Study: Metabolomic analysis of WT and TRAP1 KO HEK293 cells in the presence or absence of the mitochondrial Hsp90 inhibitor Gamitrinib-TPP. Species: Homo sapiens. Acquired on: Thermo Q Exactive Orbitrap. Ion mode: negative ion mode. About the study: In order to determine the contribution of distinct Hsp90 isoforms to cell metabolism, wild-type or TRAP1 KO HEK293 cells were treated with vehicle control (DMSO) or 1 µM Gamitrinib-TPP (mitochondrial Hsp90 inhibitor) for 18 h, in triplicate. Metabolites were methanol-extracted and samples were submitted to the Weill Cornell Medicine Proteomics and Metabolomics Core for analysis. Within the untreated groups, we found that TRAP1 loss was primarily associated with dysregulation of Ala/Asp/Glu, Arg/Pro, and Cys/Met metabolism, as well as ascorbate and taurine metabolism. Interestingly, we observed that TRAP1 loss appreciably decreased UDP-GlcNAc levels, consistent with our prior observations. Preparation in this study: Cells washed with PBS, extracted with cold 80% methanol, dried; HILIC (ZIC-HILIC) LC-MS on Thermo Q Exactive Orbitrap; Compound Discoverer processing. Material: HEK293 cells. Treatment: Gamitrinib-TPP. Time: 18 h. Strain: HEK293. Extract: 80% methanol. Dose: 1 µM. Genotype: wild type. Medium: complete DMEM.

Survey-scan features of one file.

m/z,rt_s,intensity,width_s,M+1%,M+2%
180.973,192,3.8e4,13,-,-
112.989,193,2.0e5,20,-,-
182.046,193,6.4e4,22,-,-
129.062,194,4.9e4,29,-,-
112.991,195,1.2e5,16,-,-
119.039,195,2.6e4,26,-,-
165.979,197,4.0e4,14,-,-
296.082,199,9.9e4,28,-,-
149.061,199,4.9e4,30,-,-
165.056,199,2.6e4,36,-,-
120.020,202,1.5e5,295,-,-
112.983,202,9.1e4,9,-,-
163.026,202,5.0e4,40,-,-
136.026,202,4.1e4,11,-,-
148.052,202,3.6e4,12,-,-
141.023,203,4.5e4,33,-,-
166.026,203,3.0e4,284,-,-
332.059,205,6.8e4,29,-,-
356.104,206,3.0e5,30,15,-
187.015,206,5.8e4,38,-,-
214.033,207,3.3e4,34,-,-
119.039,207,2.6e4,29,-,-
131.060,209,7.1e4,37,-,-
155.010,209,3.0e4,12,-,-
129.060,210,6.2e4,29,-,-
141.012,211,5.2e4,25,-,-
134.036,213,1.8e5,328,-,-
136.015,213,1.7e5,236,-,-
91.030,213,9.6e4,13,-,-
124.052,213,9.3e4,266,-,-
122.036,213,3.7e4,11,-,-
93.021,213,3.4e4,33,-,-
144.020,213,3.4e4,44,-,-
155.010,215,2.9e4,8,-,-
149.061,219,5.3e4,9,-,-
141.011,221,5.0e4,21,-,-
317.099,222,4.1e4,28,-,-
141.013,223,4.3e4,8,-,-
198.101,223,2.5e4,179,-,-
155.010,226,3.1e4,17,-,-
